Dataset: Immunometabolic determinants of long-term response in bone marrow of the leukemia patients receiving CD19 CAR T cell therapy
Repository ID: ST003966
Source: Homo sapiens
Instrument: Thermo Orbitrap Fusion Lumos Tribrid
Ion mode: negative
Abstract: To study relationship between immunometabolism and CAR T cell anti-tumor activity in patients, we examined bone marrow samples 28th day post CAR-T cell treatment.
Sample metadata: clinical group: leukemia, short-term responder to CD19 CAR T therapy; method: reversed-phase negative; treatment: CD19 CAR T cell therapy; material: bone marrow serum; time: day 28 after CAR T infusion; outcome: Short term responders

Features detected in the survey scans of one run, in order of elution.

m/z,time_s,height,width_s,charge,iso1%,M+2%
322.0869,488,4.5e5,2,-,-,-
528.2943,488,3.5e5,5,1,32,-
417.2134,488,2.0e5,6,-,-,-
596.0797,489,3.6e5,2,-,-,-
227.1289,490,3.8e5,7,-,-,-
681.3472,491,3.0e5,2,-,-,-
336.1079,492,1.1e6,2,-,-,-
323.0726,492,3.5e5,2,-,-,-
164.9969,492,3.3e5,51,-,-,-
439.1975,492,2.8e5,2,-,-,-
225.1496,493,9.1e5,2,-,-,-
331.1764,493,8.2e5,3,-,-,-
493.2445,493,4.6e5,3,-,-,-
269.0818,493,3.6e5,3,-,-,-
383.1533,494,8.6e5,4,1,25,-
255.0261,494,3.8e5,60,-,-,-
201.0228,494,3.1e5,4,-,-,-
465.2495,494,5.2e5,3,-,-,-
441.2134,494,4.1e5,3,-,-,-
222.1136,494,3.8e5,2,-,-,-
589.2997,494,3.5e5,3,-,-,-
467.2652,494,2.5e5,4,-,-,-
313.1196,495,7.1e5,3,-,-,-
303.0269,496,3.6e5,61,-,-,-
329.2335,496,3.5e5,4,-,-,-
288.6196,496,1.0e6,57,-,-,-
429.1769,496,3.3e5,2,-,-,-
145.0082,496,2.3e5,5,-,-,-
377.0440,496,2.2e5,40,-,-,-
195.0072,496,2.2e5,20,-,-,-
209.0036,497,4.7e5,47,-,-,-
579.2789,497,7.2e5,3,-,-,-
190.9935,497,3.2e5,65,-,-,-
443.2291,497,2.4e5,2,-,-,-
431.2291,497,2.1e5,6,-,-,-
294.9829,497,2.1e5,6,-,-,-
269.0417,497,2.0e5,22,-,-,-
185.0031,498,3.3e5,29,-,-,-
532.2895,498,1.3e6,2,-,-,-
180.9895,498,8.2e5,30,-,-,-
274.9952,498,7.5e5,67,-,-,-
516.2944,499,1.2e6,3,-,-,-
205.0093,499,4.6e5,32,-,-,-
223.0001,500,1.1e6,23,-,-,-
363.0272,500,4.6e5,114,-,-,-
287.0323,500,4.4e5,40,-,-,-
443.2115,500,3.8e5,4,-,-,-
174.9988,500,5.4e5,4,-,-,-
385.1690,500,3.3e5,4,-,-,-
283.0206,500,3.1e5,38,-,-,-
327.0988,501,9.2e5,2,-,-,-
253.0102,501,3.7e5,69,-,-,-
225.0598,501,2.0e5,24,-,-,-
509.2392,502,3.4e5,2,-,-,-
273.0166,502,1.0e6,55,-,-,-
195.1027,502,5.7e5,3,-,-,-
251.1267,503,4.5e5,2,-,-,-
224.5635,503,4.1e5,25,-,-,-
192.9894,503,1.1e6,43,-,-,-
255.0063,503,6.3e5,42,-,-,-
660.1685,503,4.9e5,2,-,-,-
528.2638,503,3.0e5,5,1,44,-
443.1563,504,7.1e5,2,-,-,-
178.2962,504,2.3e5,6,-,-,-
234.9835,505,2.2e5,28,-,-,-
307.0859,505,1.9e5,2,-,-,-
218.9884,505,1.1e6,11,-,-,-
313.1197,505,1.1e6,3,-,-,-
381.0979,505,9.3e5,3,-,-,-
289.1211,505,3.4e5,50,-,-,-
233.0041,505,3.3e5,63,-,-,-
198.9824,505,2.8e5,12,-,-,-
239.0131,505,2.1e5,46,-,-,-
506.3252,506,1.2e6,65,-,-,-
238.9948,506,1.1e6,11,-,-,-
305.0231,506,1.0e6,45,-,-,-
220.9843,506,8.8e5,20,-,-,-
260.9973,506,8.0e5,5,-,-,-
222.0485,506,3.0e5,2,-,-,-
409.0507,506,2.3e5,38,-,-,-
179.0126,506,2.1e5,43,-,-,-
608.3189,506,2.1e5,34,-,-,-
217.0176,506,2.1e5,5,-,-,-
553.0331,506,1.9e5,23,-,-,-
247.0197,506,1.9e5,42,-,-,-
265.0103,506,6.2e5,52,-,-,-
609.3144,506,3.4e5,2,-,-,-
231.1422,506,2.0e5,25,-,-,-
455.2290,507,1.2e6,2,1,22,-
441.2133,507,6.3e5,2,-,-,-
358.0756,507,6.1e5,2,-,-,-
439.1968,507,2.6e5,3,-,-,-
562.2334,507,2.1e5,4,-,-,-
130.9925,507,4.8e5,14,-,-,-
194.9881,507,3.9e5,54,-,-,-
229.0176,508,1.0e6,8,-,-,-
197.0031,509,6.2e5,36,-,-,-
378.0841,509,5.2e5,2,-,-,-
154.9926,509,4.3e5,54,-,-,-
443.1564,509,2.1e5,2,-,-,-
